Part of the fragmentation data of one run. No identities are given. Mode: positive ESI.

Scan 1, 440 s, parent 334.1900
* 99.049=252
* 109.136=220
* 111.071=165
* 113.072=392
* 115.057=215
* 149.060=329
* 157.058=181
* 167.039=270
* 169.161=350
* 171.069=480
* 274.201=216
* 299.278=239
* 316.251=857
* 317.239=999

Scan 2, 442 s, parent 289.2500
* 149.190=26
* 163.160=24
* 187.201=47
* 201.163=37
* 203.181=36
* 215.198=73
* 217.274=74
* 219.280=28
* 229.277=54
* 231.211=39
* 233.279=22
* 245.234=69
* 261.209=31
* 271.249=999

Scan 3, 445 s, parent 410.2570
* 350.273=67
* 351.225=53
* 374.425=36
* 392.404=194
* 393.257=999
* 410.261=196

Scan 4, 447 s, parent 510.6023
* 133.084=56
* 134.091=47
* 150.086=24
* 162.111=94
* 163.117=500
* 164.123=309
* 191.090=403
* 192.096=999
* 193.102=372
* 209.123=33
* 210.129=731
* 211.133=27

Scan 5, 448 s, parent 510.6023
* 150.070=29
* 162.182=41
* 163.124=117
* 164.135=34
* 191.088=180
* 192.102=376
* 193.067=135
* 210.121=999
* 211.136=58
* 490.670=30
* 491.656=412
* 493.379=52

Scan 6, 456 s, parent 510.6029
* 133.084=49
* 134.091=39
* 150.085=27
* 162.111=100
* 163.117=474
* 164.123=303
* 191.090=401
* 192.096=999
* 193.102=357
* 209.123=35
* 210.129=717
* 211.134=27

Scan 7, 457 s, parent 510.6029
* 150.095=26
* 162.102=33
* 163.123=128
* 164.100=37
* 191.090=155
* 192.134=355
* 193.107=141
* 209.199=49
* 210.127=999
* 211.132=83
* 462.655=23
* 490.680=36
* 491.662=406
* 493.493=67

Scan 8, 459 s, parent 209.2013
* 100.110=154
* 135.164=36
* 139.121=205
* 149.014=219
* 149.861=28
* 151.162=74
* 152.171=185
* 153.170=92
* 165.192=24
* 167.117=224
* 177.199=33
* 181.064=45
* 191.156=999
* 192.236=219

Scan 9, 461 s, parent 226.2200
* 113.071=44
* 141.142=391
* 150.178=198
* 152.174=48
* 155.145=37
* 166.128=652
* 167.139=999
* 168.116=141
* 169.129=54
* 180.177=153
* 185.087=44
* 190.153=81
* 198.209=81
* 209.265=234

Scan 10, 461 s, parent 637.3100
* 393.088=71
* 525.182=245
* 526.185=29
* 581.245=999
* 582.249=137
* 637.307=313

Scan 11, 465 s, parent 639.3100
* 337.025=30
* 338.028=30
* 339.029=23
* 393.087=53
* 394.090=88
* 395.092=68
* 470.121=25
* 471.125=25
* 525.179=32
* 526.184=157
* 527.187=311
* 582.247=285
* 583.250=999
* 639.313=135

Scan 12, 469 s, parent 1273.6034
* 210.971=23
* 310.725=24
* 337.023=37
* 358.949=21
* 365.280=22
* 393.087=86
* 525.183=261
* 552.208=20
* 581.244=999
* 637.306=263
* 880.961=22
* 1018.327=23
* 1047.900=22
* 1152.901=20

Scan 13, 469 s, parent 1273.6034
* 525.227=111
* 581.296=355
* 637.367=999

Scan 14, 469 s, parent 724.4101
* 255.191=195
* 404.358=122
* 482.462=135
* 536.534=154
* 587.532=118
* 601.646=124
* 624.377=131
* 637.637=999
* 638.448=756
* 659.385=243
* 689.696=157
* 694.700=309
* 706.626=455
* 707.488=265

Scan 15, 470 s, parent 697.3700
* 103.091=61
* 119.949=54
* 127.110=63
* 133.908=64
* 208.008=55
* 246.295=62
* 282.823=64
* 312.327=57
* 525.159=141
* 547.822=56
* 579.755=54
* 581.244=195
* 650.161=64
* 659.288=999

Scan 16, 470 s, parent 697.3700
* 626.007=51
* 637.355=999
* 638.401=104
* 641.308=25
* 658.485=39
* 659.451=633
* 660.524=98
* 679.725=35
* 688.551=283
* 689.290=21

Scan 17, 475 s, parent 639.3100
* 337.024=32
* 338.028=31
* 393.087=46
* 394.090=78
* 395.092=68
* 471.124=33
* 525.177=24
* 526.184=159
* 527.187=316
* 582.247=231
* 583.250=999
* 639.313=140

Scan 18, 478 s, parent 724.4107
* 637.308=166
* 639.069=162
* 659.413=110
* 664.312=212
* 665.105=113
* 665.933=115
* 666.746=113
* 681.081=150
* 686.134=135
* 688.577=119
* 705.800=199
* 706.593=999
* 707.503=466
* 716.332=132

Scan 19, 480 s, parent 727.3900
* 369.184=153
* 557.207=73
* 613.270=458
* 614.274=87
* 669.333=999
* 670.337=260
* 727.386=208

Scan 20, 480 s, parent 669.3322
* 181.027=248
* 189.032=42
* 245.095=96
* 283.111=144
* 313.121=354
* 314.125=40
* 369.184=999
* 370.187=156
* 501.147=43
* 557.209=504
* 558.212=110
* 613.272=711
* 614.276=185
* 669.335=263

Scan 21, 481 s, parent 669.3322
* 369.319=117
* 557.316=112
* 613.408=999

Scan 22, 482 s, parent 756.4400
* 112.865=33
* 261.047=29
* 264.791=30
* 314.025=32
* 323.780=31
* 369.182=131
* 380.718=30
* 400.953=34
* 525.162=87
* 557.206=65
* 613.270=533
* 614.261=29
* 669.333=999
* 756.442=131

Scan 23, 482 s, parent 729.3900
* 313.120=97
* 314.124=86
* 369.183=428
* 370.186=357
* 525.165=55
* 557.208=123
* 558.212=221
* 559.212=67
* 613.267=304
* 614.274=999
* 615.276=406
* 669.327=146
* 670.336=998
* 671.339=504

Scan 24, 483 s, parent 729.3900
* 669.370=197
* 670.354=999
* 671.329=176

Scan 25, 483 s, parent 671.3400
* 181.027=246
* 283.110=104
* 313.121=259
* 314.124=247
* 369.184=662
* 370.187=942
* 371.189=344
* 557.208=147
* 558.211=577
* 559.214=334
* 613.270=119
* 614.274=999
* 615.276=746
* 671.340=385

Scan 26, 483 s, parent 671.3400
* 369.369=46
* 370.361=59
* 558.335=65
* 613.671=173
* 614.544=999

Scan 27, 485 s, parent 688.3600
* 91.085=495
* 122.868=555
* 133.087=784
* 152.164=589
* 184.073=988
* 197.115=555
* 199.774=471
* 326.384=529
* 364.245=496
* 504.282=811
* 525.334=520
* 557.176=999
* 671.344=795

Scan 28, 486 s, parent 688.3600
* 670.546=77
* 671.409=999

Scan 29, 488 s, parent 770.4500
* 669.417=999
* 670.449=28
* 671.411=30
* 752.631=27

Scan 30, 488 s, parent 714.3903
* 181.027=36
* 245.094=24
* 283.110=43
* 313.121=106
* 369.184=529
* 557.207=298
* 613.270=996
* 669.333=999

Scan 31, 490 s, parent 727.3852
* 122.006=62
* 219.751=50
* 225.804=56
* 313.120=79
* 327.912=52
* 369.183=322
* 557.201=277
* 569.020=54
* 613.269=898
* 669.333=999
* 673.602=57
* 717.146=47

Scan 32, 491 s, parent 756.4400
* 110.908=56
* 133.087=60
* 229.043=57
* 253.795=57
* 274.994=72
* 369.186=157
* 461.067=56
* 525.261=66
* 557.206=63
* 613.270=370
* 614.698=57
* 669.333=999
* 679.905=57
* 756.441=161

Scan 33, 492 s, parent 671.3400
* 181.026=258
* 283.110=116
* 313.120=261
* 314.124=262
* 369.183=674
* 370.186=999
* 371.189=415
* 557.206=157
* 558.211=576
* 559.214=404
* 613.269=106
* 614.273=950
* 615.276=850
* 671.339=492

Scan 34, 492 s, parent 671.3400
* 369.262=39
* 370.250=57
* 371.247=21
* 558.296=53
* 559.294=39
* 613.450=120
* 614.413=999
* 615.311=682

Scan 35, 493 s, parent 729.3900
* 669.456=165
* 670.428=999
* 671.409=405

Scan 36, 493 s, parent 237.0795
* 104.141=156
* 105.079=35
* 125.029=48
* 138.184=36
* 159.180=35
* 163.118=83
* 167.166=45
* 177.201=146
* 179.120=149
* 191.099=88
* 195.183=57
* 205.007=43
* 219.258=999
* 220.186=38

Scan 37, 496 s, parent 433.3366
* 133.108=73
* 136.106=41
* 162.111=181
* 163.095=41
* 163.117=646
* 164.101=47
* 190.106=42
* 191.112=84
* 204.099=54
* 205.105=999
* 206.112=951
* 223.138=608
* 372.310=57
* 373.316=225

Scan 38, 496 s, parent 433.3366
* 133.131=22
* 163.140=24
* 205.145=132
* 206.119=111
* 223.136=999
* 372.270=54
* 373.289=151
* 400.344=216
* 401.309=599
* 414.359=105
* 415.367=183

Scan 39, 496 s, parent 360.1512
* 133.018=158
* 150.139=307
* 227.071=40
* 283.089=67
* 287.258=56
* 301.279=34
* 311.179=162
* 312.330=48
* 315.171=39
* 325.214=172
* 328.391=57
* 341.950=144
* 343.248=999
* 344.363=46

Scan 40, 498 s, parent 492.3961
* 432.230=381
* 433.265=590
* 434.366=315
* 435.219=186
* 447.214=709
* 449.220=181
* 457.270=387
* 463.721=179
* 464.729=194
* 473.360=552
* 474.335=827
* 475.260=999
* 483.297=218
* 484.109=209

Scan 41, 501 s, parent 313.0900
* 169.150=43
* 183.216=36
* 209.116=39
* 211.248=37
* 225.183=45
* 239.204=44
* 253.158=75
* 263.306=41
* 267.299=36
* 271.212=58
* 277.313=28
* 281.240=999
* 295.143=213
* 299.263=337

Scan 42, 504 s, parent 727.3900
* 239.032=125
* 369.185=29
* 371.126=150
* 427.188=999
* 613.269=125
* 615.210=165
* 669.333=355
* 671.276=470

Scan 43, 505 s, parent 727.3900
* 427.183=351
* 615.365=40
* 651.562=25
* 655.425=20
* 667.346=63
* 669.401=999
* 671.334=751
* 701.493=25
* 709.386=70
* 710.427=24
* 718.369=23

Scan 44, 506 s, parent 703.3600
* 189.031=209
* 190.035=56
* 241.063=267
* 242.066=133
* 245.094=446
* 246.097=241
* 247.099=31
* 301.157=31
* 302.160=23
* 401.210=683
* 402.213=999
* 403.215=238

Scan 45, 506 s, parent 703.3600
* 189.075=28
* 241.096=27
* 245.130=36
* 371.250=23
* 372.241=25
* 401.362=700
* 402.211=999
* 403.147=162
* 646.387=78
* 647.379=21

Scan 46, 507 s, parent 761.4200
* 98.916=27
* 241.063=98
* 245.094=143
* 246.098=54
* 307.275=26
* 371.197=59
* 372.202=53
* 401.209=701
* 402.213=999
* 403.216=98
* 694.304=28
* 701.353=34
* 702.362=464
* 703.367=158

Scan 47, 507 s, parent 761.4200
* 701.650=127
* 702.463=999
* 703.393=170

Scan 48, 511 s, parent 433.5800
* 114.066=45
* 133.083=999
* 133.108=528

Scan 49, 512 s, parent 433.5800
* 114.132=26
* 133.076=999
* 134.066=28
* 223.147=24
* 386.856=51
* 416.258=48

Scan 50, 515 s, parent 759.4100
* 241.063=66
* 245.095=129
* 283.264=66
* 284.266=21
* 301.157=23
* 371.201=57
* 401.210=999
* 701.358=337

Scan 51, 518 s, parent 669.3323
* 181.027=189
* 189.032=34
* 245.095=79
* 283.110=123
* 313.121=315
* 369.184=999
* 370.187=98
* 383.200=33
* 501.146=41
* 557.208=539
* 558.212=73
* 613.271=897
* 614.276=142
* 669.335=383

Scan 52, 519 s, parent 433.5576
* 114.066=42
* 133.083=999

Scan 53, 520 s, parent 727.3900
* 184.073=60
* 239.034=52
* 369.183=251
* 371.129=98
* 427.188=530
* 428.193=140
* 557.205=169
* 613.270=830
* 614.275=112
* 615.217=65
* 669.331=999
* 670.339=264
* 671.275=159
* 672.288=62

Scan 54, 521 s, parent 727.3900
* 427.294=40
* 613.271=114
* 639.457=23
* 667.349=63
* 668.532=66
* 669.403=999
* 670.489=178
* 671.377=175
* 672.294=34
* 692.673=30
* 708.451=21
* 709.611=50
* 710.470=31
* 711.540=26

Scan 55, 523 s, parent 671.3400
* 181.027=243
* 283.110=99
* 313.121=249
* 314.124=213
* 369.184=604
* 370.187=852
* 371.189=215
* 557.208=155
* 558.211=547
* 559.214=230
* 613.270=127
* 614.274=999
* 615.277=500
* 671.340=282

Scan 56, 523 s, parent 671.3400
* 369.205=38
* 370.204=49
* 558.235=51
* 613.627=205
* 614.332=999
* 615.151=280
* 671.331=35

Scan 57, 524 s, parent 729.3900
* 267.194=24
* 613.418=68
* 669.366=354
* 670.393=266
* 671.398=999
* 672.376=22
* 673.364=20
* 710.562=22
* 711.552=46

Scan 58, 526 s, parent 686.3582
* 323.296=80
* 357.215=104
* 429.337=113
* 479.896=96
* 496.295=75
* 556.421=89
* 571.506=87
* 626.464=105
* 628.516=104
* 630.447=135
* 641.387=233
* 667.218=138
* 668.546=285
* 669.572=999

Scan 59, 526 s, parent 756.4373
* 538.334=40
* 613.376=150
* 653.625=26
* 669.391=999
* 671.558=33
* 697.498=26
* 698.457=40
* 707.529=68
* 711.550=28
* 713.630=63
* 737.461=26
* 738.541=84
* 739.482=41
* 747.809=51

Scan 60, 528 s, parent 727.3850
* 167.932=203
* 184.094=84
* 294.177=88
* 390.950=68
* 397.231=84
* 455.360=93
* 539.486=131
* 581.523=60
* 597.212=105
* 637.568=187
* 658.397=64
* 667.488=132
* 669.491=999
* 708.877=96

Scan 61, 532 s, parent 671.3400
* 181.026=211
* 283.110=95
* 313.120=243
* 314.124=246
* 315.125=93
* 369.184=560
* 370.186=808
* 371.189=441
* 557.206=107
* 558.211=429
* 559.214=503
* 614.274=710
* 615.276=999
* 671.338=538

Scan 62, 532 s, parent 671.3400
* 369.243=38
* 370.220=49
* 371.210=28
* 558.265=46
* 559.285=42
* 593.362=22
* 613.511=111
* 614.421=769
* 615.334=999

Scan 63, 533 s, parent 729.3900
* 541.072=178
* 599.307=140
* 614.375=151
* 641.468=164
* 644.201=221
* 668.582=252
* 669.417=659
* 670.448=999
* 671.462=817
* 685.388=194
* 690.815=146
* 693.282=189
* 711.453=829
* 712.509=255

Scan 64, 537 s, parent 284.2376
* 199.946=50
* 224.209=999
* 238.221=50
* 249.313=48
* 266.208=364
* 267.206=244

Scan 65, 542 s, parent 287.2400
* 135.073=999
* 149.183=57
* 177.154=26
* 213.130=26
* 227.059=24
* 229.203=43
* 231.171=30
* 245.183=22
* 259.257=40
* 269.221=306

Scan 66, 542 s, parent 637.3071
* 147.117=23
* 165.031=133
* 229.100=29
* 241.063=66
* 297.126=111
* 337.024=99
* 353.188=904
* 393.087=229
* 469.116=62
* 525.174=453
* 525.237=135
* 581.231=999
* 581.300=519

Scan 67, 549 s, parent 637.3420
* 165.032=139
* 229.099=25
* 239.084=22
* 241.063=70
* 297.126=125
* 353.188=999
* 393.088=38
* 525.158=52
* 525.223=248
* 581.285=938
* 637.344=990

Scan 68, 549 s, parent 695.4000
* 353.188=68
* 581.280=182
* 637.343=999
* 695.395=435

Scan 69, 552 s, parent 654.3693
* 185.083=32
* 534.424=31
* 569.142=88
* 593.861=38
* 594.585=91
* 596.058=101
* 596.784=80
* 598.454=74
* 599.443=45
* 610.139=53
* 611.251=67
* 619.459=41
* 636.425=189
* 637.439=999

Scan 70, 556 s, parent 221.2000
* 111.081=27
* 113.098=36
* 139.171=30
* 161.147=256
* 163.102=149
* 165.198=126
* 175.193=136
* 177.145=48
* 179.186=90
* 189.194=28
* 193.196=172
* 203.158=999
* 204.121=173
* 219.147=43

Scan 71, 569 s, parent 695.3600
* 184.149=999
* 365.165=113
* 565.512=188
* 597.113=112
* 597.980=136
* 610.163=225
* 635.398=337
* 637.416=175
* 649.533=152
* 657.169=124
* 663.481=129
* 674.043=170
* 677.372=562
* 678.140=152

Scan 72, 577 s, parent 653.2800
* 329.098=97
* 385.161=39
* 409.064=81
* 485.096=20
* 541.158=370
* 597.221=999
* 653.283=718

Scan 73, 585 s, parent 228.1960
* 95.116=37
* 109.139=27
* 151.128=29
* 169.161=22
* 175.147=365
* 193.141=821
* 210.166=172
* 211.159=999
* 228.199=590

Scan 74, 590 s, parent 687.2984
* 198.993=201
* 239.048=26
* 331.087=239
* 387.150=671
* 519.112=149
* 575.174=783
* 576.177=22
* 631.237=999
* 632.245=34
* 687.300=227

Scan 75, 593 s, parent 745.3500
* 119.974=57
* 133.087=97
* 166.134=65
* 228.932=67
* 237.096=73
* 251.062=70
* 318.170=69
* 452.061=60
* 489.207=62
* 593.919=66
* 600.505=57
* 631.236=520
* 687.300=999
* 745.343=321

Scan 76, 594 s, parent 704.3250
* 569.162=21
* 648.411=36
* 686.733=64
* 687.362=999
* 688.039=23
* 695.284=390
* 696.086=102

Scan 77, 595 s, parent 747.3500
* 561.715=40
* 577.715=30
* 603.457=25
* 617.399=24
* 643.448=36
* 687.467=236
* 688.419=567
* 689.361=999
* 690.113=24
* 708.842=23
* 728.738=39
* 729.703=163
* 730.697=65
* 739.264=96

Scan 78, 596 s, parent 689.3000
* 198.993=86
* 200.989=171
* 332.090=61
* 333.084=193
* 387.150=137
* 388.153=184
* 389.147=563
* 521.109=139
* 575.174=64
* 576.177=246
* 577.171=761
* 632.239=320
* 633.234=999
* 689.298=234

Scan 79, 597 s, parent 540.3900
* 104.107=344
* 105.110=120
* 184.074=999
* 185.077=379
* 186.078=251
* 522.383=109
* 540.394=243

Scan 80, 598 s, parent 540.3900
* 184.079=185
* 185.072=77
* 186.080=45
* 520.445=29
* 521.519=307
* 522.437=999
* 523.331=68

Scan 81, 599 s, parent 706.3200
* 561.264=36
* 576.402=67
* 617.386=28
* 621.267=54
* 644.852=24
* 646.313=52
* 647.487=27
* 648.389=48
* 650.430=27
* 687.426=31
* 688.525=90
* 689.337=999
* 690.074=33
* 697.269=53

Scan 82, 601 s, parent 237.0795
* 113.072=14
* 123.125=28
* 150.160=12
* 161.067=20
* 163.118=26
* 177.163=49
* 178.896=103
* 181.165=34
* 191.136=52
* 201.234=43
* 209.216=44
* 219.253=465
* 220.270=22
* 237.082=999

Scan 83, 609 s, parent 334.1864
* 97.069=364
* 99.054=228
* 101.095=481
* 112.991=176
* 115.102=413
* 123.144=201
* 149.112=325
* 167.111=182
* 169.140=327
* 171.047=539
* 274.209=168
* 299.223=290
* 316.256=398
* 317.150=999

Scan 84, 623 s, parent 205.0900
* 121.139=84
* 123.113=99
* 135.169=193
* 149.089=999
* 159.179=235
* 161.207=223
* 163.182=339
* 163.863=30
* 169.056=42
* 175.158=88
* 176.038=35
* 177.084=411
* 187.137=797
* 188.005=69

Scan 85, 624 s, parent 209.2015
* 99.101=32
* 121.115=54
* 124.165=69
* 135.172=106
* 139.078=119
* 149.080=305
* 153.185=77
* 163.194=79
* 167.130=286
* 173.172=32
* 177.170=36
* 181.214=89
* 191.135=999
* 192.166=90

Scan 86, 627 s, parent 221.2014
* 109.082=119
* 111.113=56
* 125.047=138
* 133.057=141
* 137.105=166
* 159.191=61
* 161.184=266
* 162.016=57
* 163.124=225
* 175.223=180
* 177.195=160
* 179.159=256
* 193.088=132
* 203.096=999

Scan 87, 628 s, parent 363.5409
* 90.127=999
* 109.101=611
* 125.135=372
* 231.179=386
* 261.066=518
* 275.126=475
* 275.162=647
* 282.886=405
* 303.118=537
* 329.217=376
* 334.119=371
* 340.297=434
* 346.429=890
* 348.201=429

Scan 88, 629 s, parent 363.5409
* 99.125=399
* 149.056=358
* 195.147=422
* 219.248=227
* 247.164=847
* 301.327=283
* 303.229=999
* 305.248=706
* 307.159=378
* 317.230=267
* 319.178=373
* 321.344=233
* 327.308=386
* 335.357=229

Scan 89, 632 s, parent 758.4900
* 120.966=262
* 157.100=89
* 374.207=660
* 385.275=315
* 407.256=489
* 450.378=102
* 475.100=98
* 505.233=999
* 591.017=95
* 679.531=93
* 698.892=109
* 699.920=797
* 702.397=110
* 758.493=197

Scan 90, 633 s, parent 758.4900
* 281.074=90
* 374.260=221
* 429.072=83
* 503.124=109
* 505.206=999
* 698.751=273
* 699.966=861
* 700.818=186
* 701.487=98
* 702.430=111
* 714.774=73
* 723.281=100
* 740.515=343
* 741.477=183

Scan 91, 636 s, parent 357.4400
* 181.130=178
* 209.062=242
* 225.142=186
* 269.246=239
* 283.059=250
* 297.225=269
* 325.137=181
* 339.265=999

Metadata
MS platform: LTQ Velos ETD
Method: LC-MS/MS lipidomics, positive mode
Run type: pooled QC
Study: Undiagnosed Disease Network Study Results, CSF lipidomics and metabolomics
